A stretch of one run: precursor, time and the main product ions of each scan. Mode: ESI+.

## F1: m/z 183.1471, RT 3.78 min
- VS 50-100%: 156.139
- S 15-50%: 111.081 / 153.047 / 162.075 / 167.074
- M 4-15%: 75.097 / 97.969 / 123.044 / 123.874 / 136.959 / 141.953 / 156.063 / 157.145
- W 0-4%: 150.050

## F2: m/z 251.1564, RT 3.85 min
- VS 50-100%: 139.034 / 147.079 / 189.121 / 193.044 / 193.118 / 206.008 / 235.212 / 242.743 / 245.779 / 249.094 / 249.146
- S 15-50%: 135.091 / 217.133 / 225.103

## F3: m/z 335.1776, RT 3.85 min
- VS 50-100%: 149.094 / 199.001 / 211.136 / 223.104 / 315.192 / 333.174
- S 15-50%: 76.981 / 93.072 / 107.039 / 112.971 / 129.012 / 163.128 / 167.110 / 175.118 / 201.130 / 237.157 / 239.144 / 253.183 / 254.908 / 255.128 / 265.059 / 275.166 / 277.137 / 286.991 / 291.153 / 313.058 / 317.125 / 317.185 / 323.075 / 329.185 / 333.110 / 333.206

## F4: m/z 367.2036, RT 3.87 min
- VS 50-100%: 365.136 / 365.198
- S 15-50%: 251.124 / 309.175 / 310.180
- M 4-15%: 133.111 / 139.061 / 140.117 / 151.113 / 167.083 / 169.167 / 171.028 / 179.067 / 182.097 / 182.993 / 185.075 / 189.134 / 195.103 / 196.131 / 205.080 / 227.930 / 229.079 / 233.073 / 277.180 / 283.106 / 284.971 / 291.153 / 297.229 / 304.177 / 325.092 / 327.072 / 331.130 / 342.155 / 349.197 / 351.182 / 353.113

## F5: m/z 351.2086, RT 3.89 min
- VS 50-100%: 351.212
- M 4-15%: 99.046 / 132.107 / 135.077 / 147.112 / 161.065 / 184.098 / 203.130 / 221.936 / 222.815 / 233.107 / 236.182 / 237.110 / 249.093 / 249.182 / 257.875 / 273.089 / 277.113 / 277.209 / 279.141 / 284.189 / 293.129 / 294.139 / 296.780 / 307.222 / 319.396 / 324.826 / 331.177 / 331.232 / 332.155 / 333.164 / 333.790 / 335.221 / 337.309 / 349.174 / 349.267

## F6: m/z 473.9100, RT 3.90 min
- VS 50-100%: 473.913
- S 15-50%: 135.084 / 139.106 / 197.133 / 221.116 / 233.079 / 240.296 / 267.149 / 287.193 / 309.150 / 318.085 / 327.183 / 350.880 / 363.185 / 387.211 / 415.226 / 425.213 / 435.223 / 446.120 / 466.910 / 466.957 / 471.223 / 471.902 / 472.245
- M 4-15%: 165.135 / 251.115 / 455.270 / 459.760

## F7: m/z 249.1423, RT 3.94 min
- VS 50-100%: 124.990 / 165.086 / 207.187 / 211.226 / 211.799 / 223.026 / 230.159 / 231.127 / 232.075 / 247.131
- S 15-50%: 149.096 / 191.104 / 194.990 / 199.060 / 210.044 / 237.004

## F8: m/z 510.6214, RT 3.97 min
- VS 50-100%: 299.151 / 320.190 / 362.715 / 437.195 / 459.747 / 475.929 / 482.915 / 503.272 / 508.622 / 508.942
- S 15-50%: 154.095 / 189.079 / 195.131 / 199.113 / 242.136 / 271.064 / 281.134 / 331.196 / 355.845 / 405.166 / 408.227 / 434.220 / 444.130 / 447.231 / 456.276 / 470.255 / 473.726 / 479.239 / 491.062 / 493.168 / 493.317 / 494.327 / 503.744 / 508.221

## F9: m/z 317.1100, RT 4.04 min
- VS 50-100%: 149.060 / 317.112
- S 15-50%: 81.102 / 105.034 / 137.060 / 157.054 / 185.032 / 194.046 / 203.156 / 206.929 / 237.019 / 239.082 / 252.173 / 261.112 / 291.049 / 293.092 / 300.122 / 305.101
- M 4-15%: 158.988 / 163.075 / 202.158 / 215.067 / 230.102 / 233.083 / 233.113 / 239.113 / 247.088 / 251.100 / 257.064 / 264.197 / 279.069 / 281.184 / 283.100 / 297.175 / 299.199 / 299.223

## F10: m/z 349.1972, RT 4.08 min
- VS 50-100%: 349.199
- S 15-50%: 347.189
- M 4-15%: 109.112 / 120.075 / 125.095 / 127.073 / 147.045 / 153.094 / 159.079 / 171.112 / 184.161 / 194.057 / 204.150 / 211.139 / 228.153 / 235.129 / 240.852 / 272.281 / 276.167 / 279.165 / 282.979 / 291.123 / 293.273 / 307.152 / 310.984 / 313.026 / 315.153 / 315.185 / 316.377 / 319.141 / 331.196 / 333.202 / 338.949 / 347.040 / 347.103 / 347.136

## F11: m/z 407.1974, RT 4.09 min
- VS 50-100%: 153.089 / 156.138 / 178.017 / 197.125 / 202.209 / 211.929 / 213.049 / 229.173 / 235.144 / 239.067 / 251.121 / 252.129 / 266.178 / 276.200 / 284.011 / 291.163 / 309.176 / 310.209 / 331.225 / 341.228 / 355.245 / 365.088 / 371.179 / 376.181 / 389.228 / 390.217 / 405.187 / 405.226
- S 15-50%: 123.047 / 194.126 / 217.060 / 223.121 / 286.957 / 328.092 / 392.210 / 405.261

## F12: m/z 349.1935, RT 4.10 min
- VS 50-100%: 99.048 / 101.066 / 177.110 / 197.141 / 347.191
- S 15-50%: 100.045 / 103.055 / 107.080 / 125.059 / 147.074 / 157.012 / 160.092 / 193.118 / 195.104 / 197.066 / 206.117 / 207.104 / 209.764 / 211.132 / 218.031 / 233.082 / 235.132 / 275.123 / 278.946 / 279.112 / 279.192 / 281.134 / 293.198 / 295.225 / 296.009 / 303.150 / 309.119 / 311.226 / 335.878 / 337.945 / 347.154

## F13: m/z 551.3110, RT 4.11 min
- VS 50-100%: 441.153 / 544.240 / 549.253 / 551.317
- S 15-50%: 110.043 / 129.163 / 131.130 / 135.121 / 137.053 / 139.071 / 163.110 / 229.095 / 252.967 / 261.110 / 265.061 / 267.178 / 275.159 / 321.114 / 339.121 / 339.146 / 349.167 / 364.947 / 394.179 / 403.144 / 411.108 / 418.229 / 432.128 / 440.184 / 442.154 / 459.141 / 482.185 / 512.326 / 533.307 / 538.613 / 548.729 / 549.303

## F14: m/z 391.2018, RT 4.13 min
- VS 50-100%: 391.206
- S 15-50%: 115.060 / 203.139 / 210.200 / 212.071 / 219.111 / 227.135 / 235.094 / 243.845 / 245.134 / 293.224 / 312.101 / 335.218 / 371.144 / 373.225 / 375.220 / 385.123
- M 4-15%: 179.142 / 190.071 / 239.095 / 253.068 / 277.100 / 288.233 / 295.195 / 300.116 / 310.107 / 326.205 / 333.171 / 339.180 / 344.242 / 347.184 / 359.217 / 389.161 / 389.199 / 389.243 / 389.275

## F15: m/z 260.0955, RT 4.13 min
- VS 50-100%: 109.031 / 126.851 / 145.053 / 153.072 / 203.068 / 225.153 / 241.022 / 246.113 / 253.110 / 258.131 / 260.096
- S 15-50%: 100.096 / 258.256

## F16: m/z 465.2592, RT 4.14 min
- VS 50-100%: 307.166 / 463.224
- S 15-50%: 105.069 / 105.132 / 121.041 / 131.051 / 173.060 / 188.112 / 191.047 / 215.032 / 215.079 / 233.861 / 238.182 / 240.102 / 257.147 / 264.200 / 265.146 / 269.101 / 277.120 / 283.169 / 289.146 / 308.126 / 325.157 / 333.206 / 345.059 / 348.238 / 387.087 / 391.209 / 395.251 / 409.193 / 443.887 / 446.205 / 447.262 / 455.231 / 461.700 / 463.280

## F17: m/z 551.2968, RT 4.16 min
- VS 50-100%: 186.043 / 223.085 / 280.150 / 476.098 / 530.129 / 535.389 / 548.291 / 549.302
- S 15-50%: 81.036 / 138.061 / 151.071 / 170.116 / 207.029 / 207.072 / 207.129 / 211.058 / 222.067 / 251.144 / 265.165 / 287.153 / 307.096 / 315.128 / 315.238 / 317.177 / 329.105 / 335.185 / 337.108 / 375.089 / 376.126 / 435.229 / 445.209 / 448.259 / 474.571 / 491.247 / 535.227 / 544.811

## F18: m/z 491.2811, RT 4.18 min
- VS 50-100%: 81.009 / 99.044 / 124.901 / 138.094 / 174.100 / 177.110 / 179.059 / 183.114 / 211.269 / 214.070 / 217.083 / 221.137 / 232.138 / 240.099 / 250.179 / 251.122 / 261.091 / 265.217 / 290.149 / 344.220 / 353.169 / 367.228 / 371.244 / 383.718 / 395.210 / 421.348 / 427.108 / 451.264 / 458.131 / 462.256 / 471.951 / 474.228 / 476.250 / 483.256 / 489.244 / 489.275

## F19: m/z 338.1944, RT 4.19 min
- VS 50-100%: 89.111 / 112.975 / 115.054 / 134.068 / 153.040 / 161.083 / 182.065 / 183.114 / 191.099 / 203.104 / 219.055 / 224.035 / 249.132 / 261.197 / 263.105 / 265.139 / 281.164 / 291.197 / 319.230 / 320.190 / 334.133 / 336.166 / 336.224
- S 15-50%: 135.079 / 135.121 / 184.074 / 191.181 / 225.109 / 233.189 / 261.229 / 277.061 / 283.193 / 291.160 / 303.157 / 305.209 / 335.232

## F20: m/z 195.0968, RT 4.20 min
- VS 50-100%: 193.118 / 195.100
- S 15-50%: 107.086 / 119.087 / 135.049 / 138.061 / 162.070 / 193.082
- M 4-15%: 87.980

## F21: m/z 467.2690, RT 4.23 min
- VS 50-100%: 465.240 / 465.252
- S 15-50%: 96.093 / 123.042 / 123.082 / 125.102 / 133.026 / 163.143 / 182.119 / 207.063 / 223.106 / 224.837 / 235.138 / 251.118 / 265.143 / 285.193 / 292.156 / 293.140 / 303.740 / 311.110 / 325.171 / 338.655 / 342.667 / 352.179 / 382.172 / 395.258 / 409.197 / 421.156 / 421.307 / 429.229 / 435.170 / 448.133 / 449.248 / 453.254 / 453.457 / 464.308

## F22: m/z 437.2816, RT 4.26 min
- VS 50-100%: 435.241 / 435.275 / 437.287
- S 15-50%: 151.081 / 169.084 / 172.089 / 187.114 / 213.160 / 224.086 / 241.072 / 251.131 / 251.157 / 259.136 / 260.137 / 266.093 / 267.169 / 297.161 / 299.754 / 307.177 / 317.252 / 335.141 / 336.177 / 339.099 / 339.180 / 343.168 / 359.172 / 365.716 / 366.150 / 367.133 / 381.251 / 399.269 / 417.122 / 417.248 / 418.233 / 419.236 / 422.247

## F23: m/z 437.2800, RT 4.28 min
- VS 50-100%: 435.235
- S 15-50%: 101.878 / 121.100 / 134.107 / 137.951 / 155.105 / 157.027 / 161.098 / 217.080 / 231.121 / 250.148 / 251.027 / 251.125 / 274.189 / 277.047 / 296.157 / 305.178 / 313.865 / 356.067 / 361.215 / 362.931 / 365.974 / 375.085 / 377.057 / 391.256 / 405.229 / 417.244 / 419.214 / 421.254 / 422.227 / 426.660 / 435.142

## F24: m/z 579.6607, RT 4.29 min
- VS 50-100%: 125.097 / 135.024 / 181.052 / 206.125 / 221.141 / 239.126 / 243.152 / 254.145 / 259.130 / 279.824 / 280.157 / 283.096 / 285.112 / 285.190 / 309.189 / 326.173 / 337.103 / 359.217 / 380.225 / 394.100 / 427.240 / 429.175 / 474.944 / 476.324 / 512.200 / 521.285 / 545.169 / 551.203 / 574.014 / 576.281 / 577.317 / 577.998
- S 15-50%: 149.089 / 194.096 / 384.147 / 543.168

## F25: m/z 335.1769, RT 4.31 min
- VS 50-100%: 105.032 / 117.093 / 119.848 / 123.042 / 131.084 / 142.136 / 157.099 / 161.870 / 170.841 / 177.086 / 191.074 / 205.078 / 209.165 / 212.164 / 215.131 / 236.847 / 255.127 / 259.072 / 264.793 / 273.178 / 274.034 / 277.147 / 278.029 / 291.071 / 291.194 / 295.225 / 297.075 / 299.157 / 314.016 / 320.169 / 321.178 / 328.110 / 329.394 / 333.193 / 333.222
- S 15-50%: 262.192

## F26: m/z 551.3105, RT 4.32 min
- VS 50-100%: 549.307 / 551.307
- S 15-50%: 229.122 / 243.097 / 246.753 / 252.053 / 252.160 / 265.142 / 267.150 / 268.100 / 293.184 / 306.180 / 309.191 / 310.178 / 319.101 / 335.177 / 349.184 / 361.162 / 377.197 / 384.198 / 385.127 / 402.808 / 429.138 / 434.216 / 449.330 / 482.263 / 522.289 / 526.624 / 529.927 / 531.284 / 535.308 / 535.325 / 547.788
- M 4-15%: 208.107 / 397.719 / 435.233

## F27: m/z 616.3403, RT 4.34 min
- VS 50-100%: 616.340
- S 15-50%: 122.033 / 131.084 / 147.042 / 151.071 / 191.082 / 211.118 / 240.080 / 249.144 / 251.115 / 251.169 / 276.153 / 277.209 / 303.167 / 319.702 / 335.176 / 339.117 / 349.163 / 384.248 / 389.192 / 393.175 / 419.205 / 422.038 / 433.142 / 439.144 / 493.229 / 511.546 / 516.171 / 530.261 / 536.222 / 542.193 / 558.300 / 600.212 / 613.312 / 614.007 / 614.579

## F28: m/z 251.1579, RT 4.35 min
- VS 50-100%: 251.161
- M 4-15%: 137.094 / 220.108 / 249.147
- W 0-4%: 79.084 / 96.097 / 129.043 / 158.053 / 163.077 / 164.859 / 170.126 / 179.074 / 179.102 / 195.123 / 205.080 / 212.123 / 213.220 / 222.081 / 229.037 / 233.149 / 234.165 / 243.860 / 249.106

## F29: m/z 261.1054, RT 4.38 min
- VS 50-100%: 109.060 / 118.047 / 175.079 / 216.031 / 229.092 / 245.085 / 246.125 / 254.219 / 259.128
- S 15-50%: 190.046 / 243.817

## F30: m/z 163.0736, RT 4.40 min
- VS 50-100%: 105.033 / 163.074
- S 15-50%: 77.098 / 114.957 / 137.164 / 145.017 / 145.106 / 147.115
- M 4-15%: 137.062

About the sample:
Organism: Homo sapiens
Mass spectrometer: maXis
Material: skin swab
Extract: ethanol-water (1:1)
Method: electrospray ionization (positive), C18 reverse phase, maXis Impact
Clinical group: healthy
Title: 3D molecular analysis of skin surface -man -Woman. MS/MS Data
